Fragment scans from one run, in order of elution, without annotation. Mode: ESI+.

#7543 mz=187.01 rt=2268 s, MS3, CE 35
m/z: 109.1633 120.7361 127.0957 144.1719 145.2015 156.3653 157.2865 169.1168
int: 0.085 0.064 0.054 0.043 0.060 0.098 0.205 1.000

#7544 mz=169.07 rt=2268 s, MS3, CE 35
m/z: 73.0357 110.1190 110.8825 123.1472 125.9902 126.9719 132.9832 138.9675 140.9313 151.1560
int: 0.058 0.085 0.240 0.186 0.156 0.078 0.124 0.156 0.307 1.000

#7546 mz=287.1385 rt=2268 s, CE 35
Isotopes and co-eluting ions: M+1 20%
m/z: 269.1475
int: 1.000

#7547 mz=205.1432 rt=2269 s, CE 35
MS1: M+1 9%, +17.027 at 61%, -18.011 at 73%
m/z: 96.9030 113.9133 115.0106 126.9518 139.0257 144.9884 169.0231 187.0876
int: 0.042 0.051 0.071 0.048 0.086 0.069 0.387 1.000

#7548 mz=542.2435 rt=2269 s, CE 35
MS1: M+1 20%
m/z: 240.2151 422.3077 471.1966 486.0002 489.1545 506.4860 507.1277 523.7695 524.4014 533.2309
int: 0.139 0.178 0.171 0.150 0.769 0.186 1.000 0.146 0.578 0.294

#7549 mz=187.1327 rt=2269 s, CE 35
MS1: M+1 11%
m/z: 123.0734 139.0445 150.9874 156.9297 168.9577
int: 0.055 0.102 0.979 1.000 0.982

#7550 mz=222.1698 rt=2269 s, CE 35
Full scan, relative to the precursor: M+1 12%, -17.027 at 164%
m/z: 186.9292 205.0285
int: 0.047 1.000

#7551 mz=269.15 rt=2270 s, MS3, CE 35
m/z: 195.1401 197.1295 208.1961 209.0957 221.1619 223.1364 233.2016 251.1639
int: 0.063 0.049 0.096 0.576 0.049 0.111 0.117 1.000

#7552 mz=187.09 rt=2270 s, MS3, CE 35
m/z: 127.0274 132.9996 145.2041 151.1330 157.0697 169.0246
int: 0.203 0.176 0.042 0.203 0.181 1.000

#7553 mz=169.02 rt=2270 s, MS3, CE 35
m/z: 106.6194 110.9284 127.1205 133.1348 139.0778 150.9956
int: 0.108 0.428 0.312 0.054 0.093 1.000

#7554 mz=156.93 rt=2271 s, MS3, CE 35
m/z: 73.7653 97.0119 110.9965 120.9761 138.9065
int: 0.060 0.085 0.084 0.048 1.000

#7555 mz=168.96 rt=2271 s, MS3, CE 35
m/z: 66.8598 70.9451 80.9684 123.0651 139.0991 141.1006 151.0071
int: 0.048 0.346 0.531 1.000 0.222 0.141 0.826

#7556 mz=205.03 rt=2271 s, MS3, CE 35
m/z: 187.4246
int: 1.000

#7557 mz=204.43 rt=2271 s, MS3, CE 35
m/z: 84.1197 119.7750 126.1784 176.1918 185.9230
int: 0.921 1.000 0.884 0.381 0.614

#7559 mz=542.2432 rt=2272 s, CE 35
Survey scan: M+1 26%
m/z: 390.2938 470.8251 489.0299 504.9360 506.3117 507.1093 512.2839 523.6736 524.3547 533.4337
int: 0.085 0.097 0.542 0.101 0.322 1.000 0.096 0.176 0.809 0.096

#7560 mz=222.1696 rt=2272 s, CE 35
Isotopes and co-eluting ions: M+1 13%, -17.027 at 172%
m/z: 204.8821
int: 1.000

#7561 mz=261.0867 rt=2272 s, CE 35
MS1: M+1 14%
m/z: 144.9926 188.0348 217.0742
int: 0.077 0.372 1.000

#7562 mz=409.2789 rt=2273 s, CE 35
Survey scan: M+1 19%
m/z: 187.0667 204.8716 247.1972 283.3147 289.1924 348.9608 355.0475 365.3935 372.9236 391.2144
int: 0.145 0.286 0.091 0.200 0.095 0.082 0.082 0.166 0.230 1.000

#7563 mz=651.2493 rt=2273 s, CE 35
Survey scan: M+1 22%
m/z: 309.2798 327.1641 453.2880 471.2073 489.2258 519.3557 615.5209 632.4947 633.1747 642.2057
int: 0.346 0.322 0.313 0.267 0.587 0.217 0.661 0.207 1.000 0.183

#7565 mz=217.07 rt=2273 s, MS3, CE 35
m/z: 144.0077 144.9743
int: 0.177 1.000

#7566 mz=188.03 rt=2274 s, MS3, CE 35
m/z: 142.0281 170.0723
int: 0.104 1.000

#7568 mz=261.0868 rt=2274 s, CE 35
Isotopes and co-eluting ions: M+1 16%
m/z: 145.0054 188.0725 217.0429
int: 0.072 0.422 1.000

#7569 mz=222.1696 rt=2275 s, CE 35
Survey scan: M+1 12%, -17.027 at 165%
m/z: 186.9795 204.8374
int: 0.055 1.000

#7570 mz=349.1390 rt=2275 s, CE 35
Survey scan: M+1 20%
m/z: 331.2134
int: 1.000

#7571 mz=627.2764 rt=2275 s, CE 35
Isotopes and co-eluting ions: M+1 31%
m/z: 261.0641 361.3076 422.1254 423.2259 465.2408 572.5609 591.4879 608.2364 609.3234 617.5200
int: 0.800 0.174 0.652 0.559 0.215 0.179 0.169 0.974 1.000 0.195

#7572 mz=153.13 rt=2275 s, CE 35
m/z: 92.9809 95.0300 106.9653 109.0332 135.0937
int: 0.165 0.043 0.094 0.041 1.000

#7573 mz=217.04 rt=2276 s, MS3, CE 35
m/z: 143.9960 145.0144 170.9962 173.0297
int: 0.184 1.000 0.057 0.045

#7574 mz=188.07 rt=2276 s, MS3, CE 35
m/z: 141.9588 169.9706
int: 0.090 1.000

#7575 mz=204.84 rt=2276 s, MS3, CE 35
m/z: 154.9058
int: 1.000

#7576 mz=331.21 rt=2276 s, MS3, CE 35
m/z: 195.1889 215.1146 229.1301 241.2304 243.0705 257.0596 258.0752 267.0624 285.2410 313.2319
int: 0.142 0.167 0.128 0.189 0.138 0.337 0.383 0.164 1.000 0.202

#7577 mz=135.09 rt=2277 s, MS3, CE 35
m/z: 78.9845 93.0092 107.0327 119.0550
int: 0.052 0.351 1.000 0.138

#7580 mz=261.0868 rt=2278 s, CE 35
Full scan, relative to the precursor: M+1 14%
m/z: 145.0105 188.0832 216.9859
int: 0.114 0.379 1.000

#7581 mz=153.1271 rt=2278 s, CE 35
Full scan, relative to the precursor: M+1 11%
m/z: 92.9457 95.0799 106.9659 134.9920
int: 0.151 0.043 0.083 1.000

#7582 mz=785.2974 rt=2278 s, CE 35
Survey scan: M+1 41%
m/z: 260.9785 309.1310 453.0629 471.0759 489.0692 568.7007 623.0641 767.0112 773.1898 775.7705
int: 0.258 0.358 0.508 0.362 1.000 0.281 0.211 0.880 0.264 0.232

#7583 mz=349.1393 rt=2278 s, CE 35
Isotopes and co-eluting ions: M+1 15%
m/z: 331.1537
int: 1.000

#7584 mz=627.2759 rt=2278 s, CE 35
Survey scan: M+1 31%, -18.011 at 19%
m/z: 261.0250 422.1257 423.1391 428.5253 447.4133 465.3116 590.1874 591.2422 608.3643 609.4056
int: 0.566 0.246 0.169 0.137 0.141 0.212 0.164 0.332 1.000 0.719

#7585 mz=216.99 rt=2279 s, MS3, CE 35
m/z: 143.9830 144.9756
int: 0.206 1.000

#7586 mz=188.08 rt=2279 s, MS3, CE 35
m/z: 142.0180 170.0276
int: 0.071 1.000

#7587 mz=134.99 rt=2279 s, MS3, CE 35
m/z: 92.9819 106.9522 118.9244
int: 0.341 1.000 0.099

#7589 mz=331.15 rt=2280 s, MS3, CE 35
m/z: 195.1284 212.1984 215.0556 229.1003 241.1375 243.0862 257.0812 258.0898 285.1347 313.2286
int: 0.154 0.156 0.117 0.139 0.158 0.163 0.235 0.240 1.000 0.215

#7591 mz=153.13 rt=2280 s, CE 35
m/z: 92.9846 95.0279 107.0492 134.9856
int: 0.166 0.050 0.089 1.000

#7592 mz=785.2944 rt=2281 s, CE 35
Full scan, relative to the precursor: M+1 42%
m/z: 261.1497 309.1687 345.0213 453.3619 471.1212 489.0180 507.2839 740.9674 749.0789 767.0891
int: 0.090 0.135 0.122 0.099 0.302 1.000 0.230 0.120 0.086 0.692

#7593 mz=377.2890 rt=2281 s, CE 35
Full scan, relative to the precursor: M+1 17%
m/z: 153.1483 262.2515 282.6944 287.0502 300.7822 307.8624 315.2727 342.1887 359.0337 360.4007
int: 0.274 0.173 0.640 0.362 0.149 0.137 0.226 0.339 1.000 0.435

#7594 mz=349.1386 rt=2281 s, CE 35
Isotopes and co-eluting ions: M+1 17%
m/z: 331.1829
int: 1.000

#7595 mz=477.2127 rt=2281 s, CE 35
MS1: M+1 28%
m/z: 289.1781 431.2597 459.2648
int: 0.250 1.000 0.084

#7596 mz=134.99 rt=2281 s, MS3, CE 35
m/z: 92.9068 106.9171 119.0706
int: 0.403 1.000 0.089

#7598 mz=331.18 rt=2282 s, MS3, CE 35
m/z: 195.1329 212.2195 215.1335 229.1637 241.0982 257.0983 258.0693 269.1643 285.2345 313.2252
int: 0.150 0.131 0.118 0.113 0.189 0.250 0.267 0.127 1.000 0.163

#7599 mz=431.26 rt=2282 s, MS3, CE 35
m/z: 225.1901 243.0832 261.1563 325.0901 377.2964 393.1790 395.0698 411.0713 413.1540
int: 0.071 0.452 0.046 0.047 0.387 0.050 0.643 0.082 1.000

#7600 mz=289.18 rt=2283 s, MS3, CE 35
m/z: 243.1486 271.0924
int: 1.000 0.152

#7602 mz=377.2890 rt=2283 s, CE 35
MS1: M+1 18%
m/z: 243.0918 262.1938 288.2717 303.0297 323.7433 350.0544 358.9400 359.6574 360.4067 371.3247
int: 0.547 0.256 0.319 0.397 0.303 0.416 1.000 0.490 0.297 0.286

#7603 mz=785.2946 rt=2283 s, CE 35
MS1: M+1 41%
m/z: 309.2004 327.1585 435.1762 453.0449 471.1234 489.0926 507.2044 749.2222 766.5547 767.2618
int: 0.190 0.183 0.088 0.244 0.331 1.000 0.423 0.088 0.217 0.598

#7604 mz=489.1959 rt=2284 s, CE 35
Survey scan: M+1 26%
m/z: 182.9137 200.9863 291.0612 309.1987 327.0940 345.1101 435.1903 453.1546 470.4384 471.1898
int: 0.163 0.143 0.316 0.510 1.000 0.666 0.165 0.502 0.183 0.894

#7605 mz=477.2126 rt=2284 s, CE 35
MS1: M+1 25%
m/z: 289.1647 431.2790 458.3779 459.2424
int: 0.181 1.000 0.069 0.053

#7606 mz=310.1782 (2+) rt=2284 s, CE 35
m/z: 152.9991 197.9591 206.9179 216.0450 292.0858 301.0633 413.2414 431.1920
int: 0.302 0.169 0.071 0.301 0.150 0.546 0.158 1.000

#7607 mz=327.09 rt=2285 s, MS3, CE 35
m/z: 126.9766 137.1624 164.9453 182.9166 290.9683 309.3181
int: 0.131 0.139 0.125 0.342 0.186 1.000

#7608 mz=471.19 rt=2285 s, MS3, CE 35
m/z: 155.1633 164.8568 182.7597 261.1903 309.0903 327.2695 344.2728 435.3471 436.1178 453.0793
int: 0.086 0.158 0.302 0.151 0.421 0.527 0.146 0.135 0.088 1.000

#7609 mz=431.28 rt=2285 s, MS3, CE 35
m/z: 225.1060 242.9462 260.9119 359.1816 377.2399 395.2469 411.2539 413.2119
int: 0.121 0.362 0.100 0.078 0.606 0.874 0.160 1.000

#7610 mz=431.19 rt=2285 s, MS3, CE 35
m/z: 225.0788 243.0782 331.0947 377.2568 395.2024 411.2620 413.2011
int: 0.109 0.309 0.044 0.452 0.551 0.050 1.000

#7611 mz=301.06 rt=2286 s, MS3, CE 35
m/z: 153.0366 188.9999 197.9536 206.7786 215.9180 283.1121 292.0688 292.8231
int: 0.112 0.048 1.000 0.334 0.312 0.249 0.901 0.052

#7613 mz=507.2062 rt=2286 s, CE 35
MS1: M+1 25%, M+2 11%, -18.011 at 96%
m/z: 327.2708 344.8885 445.1144 453.0813 471.2474 489.1750 498.0757
int: 0.049 0.064 0.061 0.059 0.142 1.000 0.055

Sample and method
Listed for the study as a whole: food metagenome, blank sample
Instrument: LTQ-FT (Thermo Fisher Scientific)
Sample: organism: food metagenome; food: Honey
Study: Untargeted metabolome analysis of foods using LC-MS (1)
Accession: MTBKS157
